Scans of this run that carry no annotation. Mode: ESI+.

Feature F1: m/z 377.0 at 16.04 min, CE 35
308.0 306
309.0 999

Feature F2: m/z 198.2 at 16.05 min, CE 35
69.3 479
81.2 553
83.3 793
93.3 427
95.3 548
97.3 999
107.3 563
111.2 443
114.3 312
121.3 565
125.3 307
128.3 335
180.2 485
181.2 627

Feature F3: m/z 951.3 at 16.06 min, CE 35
495.0 228
625.7 187
640.3 41
787.3 142
881.7 999
882.7 112
914.9 127
933.4 503

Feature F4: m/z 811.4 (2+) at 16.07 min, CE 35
666.3 159
680.2 369
681.0 174
722.8 122
736.3 120
737.0 999
788.3 115
789.0 53
793.5 69
995.5 45
1164.6 70
1165.6 166
1166.5 56
1222.5 64

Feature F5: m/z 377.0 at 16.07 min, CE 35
308.0 314
309.1 999

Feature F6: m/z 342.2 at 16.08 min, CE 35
117.2 270
163.0 999
274.0 203
323.4 159
324.3 637
325.0 589
332.6 34

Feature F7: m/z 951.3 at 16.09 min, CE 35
850.8 999
922.4 416
933.4 674

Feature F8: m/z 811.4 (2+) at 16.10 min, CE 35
666.3 129
680.2 547
680.9 140
723.0 121
728.2 67
736.8 999
737.6 287
788.6 239
793.6 113
1066.5 63
1164.4 74
1165.6 179
1166.6 45
1222.5 77

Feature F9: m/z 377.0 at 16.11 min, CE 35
308.0 294
309.0 999

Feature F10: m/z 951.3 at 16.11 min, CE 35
494.9 999
510.9 323
619.1 77
627.0 51
685.1 64
721.1 174
846.5 155
860.9 96

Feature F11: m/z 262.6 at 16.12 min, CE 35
216.2 44
229.8 82
238.7 999
253.9 67

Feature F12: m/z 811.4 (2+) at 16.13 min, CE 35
666.3 133
680.3 648
723.0 176
728.1 63
736.8 999
737.5 291
788.5 193
793.7 83
1066.5 69
1164.5 60
1165.5 164
1166.6 54
1221.8 56
1222.6 84

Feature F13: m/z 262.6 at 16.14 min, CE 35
216.2 49
229.8 92
238.6 999
253.9 48

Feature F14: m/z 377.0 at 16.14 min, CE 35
308.1 432
309.0 999

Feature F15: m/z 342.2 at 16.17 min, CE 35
117.2 337
162.4 85
163.1 816
245.2 52
274.0 290
323.9 579
324.7 999
332.9 50

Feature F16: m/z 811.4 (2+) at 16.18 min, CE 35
666.3 218
679.9 183
680.5 483
722.9 135
736.8 999
737.5 288
788.3 208
789.0 55
793.6 88
1066.5 76
1164.4 85
1165.4 195
1166.5 63
1222.6 87

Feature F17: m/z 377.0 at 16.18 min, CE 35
308.0 313
309.1 999

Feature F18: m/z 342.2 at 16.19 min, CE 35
117.3 220
162.4 91
163.1 867
274.1 169
323.0 96
323.9 196
324.7 999
332.8 54

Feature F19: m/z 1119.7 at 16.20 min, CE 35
548.3 316
785.6 999
829.2 204
988.3 237
1083.4 224

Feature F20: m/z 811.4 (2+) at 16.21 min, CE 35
666.4 153
680.2 541
681.0 137
722.9 162
727.7 60
736.7 999
737.6 337
788.5 305
793.6 70
1066.5 99
1164.7 104
1165.5 199
1166.6 60
1222.5 57

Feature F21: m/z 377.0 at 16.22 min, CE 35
308.0 350
309.0 999

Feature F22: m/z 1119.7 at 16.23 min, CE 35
391.9 807
594.9 476
751.9 297
772.1 999

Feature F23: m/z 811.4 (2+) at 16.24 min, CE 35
666.1 118
680.2 378
681.0 102
722.7 102
728.1 46
737.0 999
788.3 103
788.9 76
793.6 74
1066.5 51
1164.5 58
1165.5 135
1166.6 44
1222.5 55

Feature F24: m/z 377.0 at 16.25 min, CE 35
308.0 306
309.0 999

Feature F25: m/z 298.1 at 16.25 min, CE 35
136.1 999
163.2 59

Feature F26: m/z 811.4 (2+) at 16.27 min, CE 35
666.5 149
680.3 517
722.8 111
723.6 51
728.1 37
737.0 999
788.3 110
789.0 68
793.6 90
1066.4 59
1164.5 73
1165.5 163
1166.5 44
1222.5 55

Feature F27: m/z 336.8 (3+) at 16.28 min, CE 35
288.8 123
298.0 157
304.0 89
310.0 95
315.8 156
321.6 889
396.7 96
410.7 69
432.3 414
437.3 80
446.3 423
455.3 999
460.2 102
469.4 867

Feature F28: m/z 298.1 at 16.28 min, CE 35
136.2 999
163.1 55

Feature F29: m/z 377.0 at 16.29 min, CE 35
308.0 317
309.0 999

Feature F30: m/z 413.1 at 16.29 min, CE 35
268.2 69
281.1 999

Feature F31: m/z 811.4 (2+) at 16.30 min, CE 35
666.2 143
666.9 45
680.3 603
722.9 166
736.8 999
737.5 291
788.5 187
793.3 66
794.1 82
1066.6 65
1164.5 68
1165.5 182
1166.5 58
1222.5 85

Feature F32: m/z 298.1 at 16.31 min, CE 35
136.2 999
163.2 54

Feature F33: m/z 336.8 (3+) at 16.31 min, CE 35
288.7 91
297.9 113
304.0 87
309.9 99
315.6 140
321.6 999
396.8 98
410.9 68
423.5 52
432.3 364
446.3 408
455.4 998
460.2 79
469.4 845

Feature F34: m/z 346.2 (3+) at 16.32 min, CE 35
297.9 62
307.3 46
313.4 56
319.4 66
331.0 432
410.6 35
437.0 52
446.3 148
460.3 266
469.4 999

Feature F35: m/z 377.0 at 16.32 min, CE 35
308.0 308
309.0 999

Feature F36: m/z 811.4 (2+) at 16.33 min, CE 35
666.5 159
680.2 519
680.9 152
722.9 203
728.6 43
736.8 999
737.4 343
788.5 221
793.6 124
1066.5 73
1164.7 93
1165.5 138
1166.6 66
1222.6 78

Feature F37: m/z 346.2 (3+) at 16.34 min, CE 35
298.0 67
307.3 92
313.4 33
319.3 59
324.9 40
331.0 419
396.7 37
410.7 34
437.4 57
446.4 187
460.3 292
469.3 999

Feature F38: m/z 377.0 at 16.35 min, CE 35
308.0 299
309.0 999

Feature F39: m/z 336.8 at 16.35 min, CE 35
118.3 31
288.6 183
294.7 35
298.0 178
304.0 120
309.7 49
310.4 37
312.2 33
315.6 162
321.6 999
327.8 46

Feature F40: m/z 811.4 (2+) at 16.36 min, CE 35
666.4 148
679.8 115
680.5 498
722.8 115
727.8 50
736.7 999
737.4 241
788.5 236
793.7 92
1066.5 70
1164.6 85
1165.5 146
1166.6 55
1222.5 84

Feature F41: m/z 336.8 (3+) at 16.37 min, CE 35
288.7 113
298.0 121
304.0 67
310.0 70
315.7 106
321.7 823
410.8 49
423.6 52
432.1 376
432.8 77
446.3 483
455.4 999
460.4 79
469.4 453

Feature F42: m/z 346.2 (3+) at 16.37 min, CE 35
297.9 85
307.2 63
313.3 48
319.4 37
331.1 520
396.8 32
410.6 31
437.3 37
446.2 171
446.8 75
460.3 322
469.3 999

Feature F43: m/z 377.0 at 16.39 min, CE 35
307.9 301
309.0 999

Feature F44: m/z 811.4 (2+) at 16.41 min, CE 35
666.4 203
680.2 508
680.9 127
722.9 170
736.7 999
737.5 328
788.5 202
793.5 101
1065.4 46
1066.4 69
1164.4 85
1165.4 177
1166.5 56
1222.5 74

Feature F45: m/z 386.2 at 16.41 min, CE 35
115.2 81
162.9 53
206.6 56
207.2 35
223.3 58
224.2 43
236.9 235
257.8 38
258.7 235
293.7 58
294.4 186
295.1 999
367.7 65
368.6 290

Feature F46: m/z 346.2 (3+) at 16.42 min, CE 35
297.9 110
307.3 87
313.3 45
331.0 522
410.7 34
432.3 36
437.4 36
446.4 273
460.2 257
460.8 109
469.3 999

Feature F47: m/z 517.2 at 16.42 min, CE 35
165.2 51
205.3 67
223.2 675
355.1 105
367.4 30
374.3 36
385.2 999
450.1 33
498.8 32
499.4 49

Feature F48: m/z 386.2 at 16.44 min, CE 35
115.1 116
145.2 50
150.3 41
206.9 136
223.1 56
224.3 81
236.2 40
236.9 320
257.3 47
258.7 341
293.3 48
294.3 135
295.0 999
368.5 582

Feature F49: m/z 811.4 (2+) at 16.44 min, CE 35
666.2 87
680.3 414
680.9 118
722.7 110
728.1 75
736.9 999
738.0 51
788.4 152
793.6 87
1066.5 64
1164.4 73
1165.6 179
1166.7 73
1222.5 81

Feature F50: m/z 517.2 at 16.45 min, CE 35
183.3 35
223.2 554
240.6 35
241.3 36
319.2 42
355.1 99
367.5 39
385.2 999
435.4 52
459.2 72
473.6 37
490.1 91
499.1 99
508.5 199

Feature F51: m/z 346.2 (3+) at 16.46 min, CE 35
297.9 88
307.2 70
313.3 69
324.9 40
330.9 579
332.1 62
410.6 31
437.4 54
446.1 172
446.8 46
460.3 359
468.3 39
469.3 999

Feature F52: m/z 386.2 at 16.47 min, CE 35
115.2 70
206.6 114
207.3 58
223.2 113
224.2 114
236.4 140
237.1 152
241.0 61
258.5 276
259.1 85
294.3 316
295.0 999
367.8 187
368.5 557

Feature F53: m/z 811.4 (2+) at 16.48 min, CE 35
666.1 172
679.8 93
680.4 721
722.9 196
727.9 74
736.8 999
737.5 329
788.5 251
793.6 132
1066.4 87
1164.5 101
1165.5 180
1166.6 79
1222.6 91

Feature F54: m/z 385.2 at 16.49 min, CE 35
145.2 53
183.3 82
205.3 215
223.3 999
241.3 50
264.1 36
265.1 40
289.4 36
317.9 48
349.1 240
367.1 240
368.2 32

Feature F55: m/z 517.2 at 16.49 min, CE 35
223.2 359
241.2 103
355.0 112
384.6 144
385.3 999
394.3 117
422.2 106
427.4 200
435.2 107
459.2 114
491.4 103
497.2 169
499.2 440
508.5 175

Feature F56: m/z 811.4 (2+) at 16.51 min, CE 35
666.1 111
680.2 482
681.0 118
722.7 99
728.1 72
736.9 999
738.0 60
788.3 150
793.6 78
995.5 61
1066.4 81
1164.5 68
1165.5 164
1222.6 75

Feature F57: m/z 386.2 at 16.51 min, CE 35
115.2 67
121.1 42
206.5 131
223.2 131
224.2 268
237.0 249
241.3 47
258.7 277
293.9 99
294.9 999
313.9 45
350.1 120
368.1 251
368.8 224

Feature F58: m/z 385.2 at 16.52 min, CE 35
137.3 42
145.2 63
165.3 32
183.1 81
205.2 104
223.2 999
241.3 48
289.2 138
307.1 75
331.2 89
348.7 36
349.3 150
367.2 245
376.0 36

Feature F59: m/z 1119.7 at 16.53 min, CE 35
518.9 251
820.3 507
828.5 449
855.0 122
877.7 557
990.3 273
1029.3 999
1093.2 672
1101.3 258

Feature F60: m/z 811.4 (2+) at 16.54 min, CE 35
666.6 119
680.2 514
680.9 167
722.8 116
728.1 70
736.8 999
737.4 278
788.3 155
789.0 93
793.8 61
1066.5 81
1164.5 79
1165.5 184
1222.6 91

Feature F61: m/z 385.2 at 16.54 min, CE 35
137.3 39
145.2 57
183.1 73
205.1 93
223.2 999
241.2 48
265.2 40
289.2 152
307.1 38
331.2 59
349.1 234
367.1 306

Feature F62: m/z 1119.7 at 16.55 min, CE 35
1101.1 999

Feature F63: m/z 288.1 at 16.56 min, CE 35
95.2 423
112.2 999
138.2 381
177.1 802
221.1 77
270.1 443
279.1 90

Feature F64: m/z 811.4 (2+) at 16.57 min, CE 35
666.5 144
680.2 529
680.9 151
722.7 117
723.5 64
728.0 84
736.7 999
737.4 265
788.5 195
793.6 107
1066.5 79
1164.6 80
1165.6 191
1222.6 103

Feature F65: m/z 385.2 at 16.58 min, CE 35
137.3 30
145.3 72
165.2 35
183.3 77
205.2 131
223.2 999
241.2 39
289.2 131
307.1 48
331.2 115
349.1 336
367.2 292

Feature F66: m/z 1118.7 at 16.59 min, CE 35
723.3 392
847.0 999
854.3 481
957.0 302
981.9 325
987.4 738

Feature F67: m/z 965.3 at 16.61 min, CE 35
597.1 41
671.2 44
685.6 40
700.2 86
834.1 37
879.5 82
952.5 999

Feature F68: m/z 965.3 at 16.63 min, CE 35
347.1 121
349.4 142
440.3 30
595.3 260
833.0 309
942.9 999
946.5 851

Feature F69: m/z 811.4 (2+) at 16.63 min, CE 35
666.1 106
680.2 395
681.0 104
722.7 105
728.0 50
736.9 999
788.2 113
788.9 54
793.5 62
1066.4 64
1164.5 62
1165.5 124
1166.6 55
1222.5 73

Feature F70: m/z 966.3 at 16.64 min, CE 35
332.0 67
569.4 58
644.2 113
904.3 135
925.8 57
936.8 197
941.0 95
944.8 149
946.3 238
947.2 245
950.0 999
950.8 168
953.2 460
954.0 243

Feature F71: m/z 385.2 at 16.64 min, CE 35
137.2 41
145.2 78
183.1 107
205.2 155
223.2 999
241.2 33
289.1 110
307.2 40
331.0 61
349.1 307
367.1 219

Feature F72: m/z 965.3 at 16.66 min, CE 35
737.8 197
793.4 78
802.9 151
924.1 999
947.0 159

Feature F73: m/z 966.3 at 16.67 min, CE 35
561.4 115
622.4 96
752.0 111
865.4 126
882.1 283
920.1 156
933.0 496
944.3 217
946.4 422
948.3 395
949.5 754
950.2 999
953.2 544
953.9 110

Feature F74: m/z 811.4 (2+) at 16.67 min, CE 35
666.2 115
680.3 487
722.8 103
723.5 43
728.0 47
736.9 999
737.9 45
788.4 151
793.7 58
1066.5 51
1164.5 66
1165.5 134
1166.6 52
1222.6 70

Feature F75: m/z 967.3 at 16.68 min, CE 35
624.0 43
772.4 129
835.5 45
853.6 65
904.0 137
916.5 161
918.4 170
931.1 145
935.6 138
948.2 166
949.9 100
950.8 250
953.8 999
954.7 297

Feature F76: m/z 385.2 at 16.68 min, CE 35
145.3 79
187.2 64
205.3 121
223.2 999
265.0 78
289.1 241
302.4 48
307.3 65
318.1 78
331.1 81
349.1 186
367.1 344
370.1 111
376.1 91

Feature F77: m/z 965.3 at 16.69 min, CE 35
803.5 872
832.7 999

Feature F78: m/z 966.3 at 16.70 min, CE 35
589.4 89
637.9 66
663.6 85
837.7 142
914.8 182
922.3 166
936.9 195
939.6 264
944.1 203
944.9 220
946.6 180
949.6 174
951.0 332
953.2 999

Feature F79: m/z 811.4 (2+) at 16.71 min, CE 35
665.8 60
666.5 158
680.2 518
681.0 122
723.1 153
727.9 69
736.7 999
737.4 288
788.3 170
788.9 59
793.3 66
1164.5 88
1165.5 175
1222.5 80

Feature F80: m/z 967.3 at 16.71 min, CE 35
354.2 247
508.6 134
764.9 517
866.8 146
881.0 240
893.6 999
918.5 777
921.0 147
924.8 195
945.1 558
947.6 205
948.9 573
951.2 254
954.5 751

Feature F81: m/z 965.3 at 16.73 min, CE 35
326.2 67
374.5 170
453.8 260
456.5 70
771.1 67
801.0 140
904.3 301
946.7 999
947.3 308

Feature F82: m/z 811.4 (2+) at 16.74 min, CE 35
666.2 182
666.9 69
680.4 754
722.7 170
728.1 85
736.8 999
737.5 284
788.5 290
793.7 109
1066.6 70
1164.5 88
1165.5 205
1166.5 84
1222.5 99

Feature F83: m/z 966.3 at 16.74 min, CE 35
509.9 42
628.2 53
888.5 226
906.1 93
911.9 72
913.2 334
922.2 32
941.8 175
943.8 118
946.6 348
950.1 999
951.3 33
954.7 78
956.9 39

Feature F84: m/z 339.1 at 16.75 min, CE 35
177.3 332
182.2 98
231.1 160
248.9 118
278.6 75
302.9 217
318.1 76
320.3 145
321.0 999
322.2 96
327.8 70
329.6 74
330.2 108
331.1 137

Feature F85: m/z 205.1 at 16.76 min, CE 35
188.1 999

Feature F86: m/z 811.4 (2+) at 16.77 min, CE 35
666.3 152
680.2 548
680.9 138
723.0 161
736.8 999
737.5 292
788.3 144
789.0 60
794.1 71
1066.4 70
1164.5 83
1165.5 175
1166.6 59
1222.6 75

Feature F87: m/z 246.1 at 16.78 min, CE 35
142.1 188
170.2 160
171.0 521
180.3 239
181.9 180
186.3 225
200.2 445
204.2 944
205.1 179
218.2 321
223.1 290
228.1 999
229.3 322
237.1 270

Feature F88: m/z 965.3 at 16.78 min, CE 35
280.1 95
491.4 46
659.1 121
681.0 73
738.4 115
856.5 116
949.4 999

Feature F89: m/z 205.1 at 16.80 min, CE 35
188.1 999

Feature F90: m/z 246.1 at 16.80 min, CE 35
157.3 78
160.3 87
170.0 170
171.1 237
182.3 159
184.4 79
190.1 85
200.1 143
204.1 561
218.0 183
228.1 999
229.1 76
231.2 159
237.6 164

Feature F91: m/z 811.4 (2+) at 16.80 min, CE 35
666.2 106
666.9 39
680.2 396
680.9 91
722.8 78
728.5 33
736.9 999
788.5 178
793.6 62
1066.4 46
1164.5 74
1165.5 125
1166.4 43
1222.6 45

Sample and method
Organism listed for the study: Spinacia oleracea
Instrument: LTQ-FT (Thermo Fisher Scientific)
This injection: organism: Spinacia oleracea; cultivar: Kanaji; tissue: leaf
Project: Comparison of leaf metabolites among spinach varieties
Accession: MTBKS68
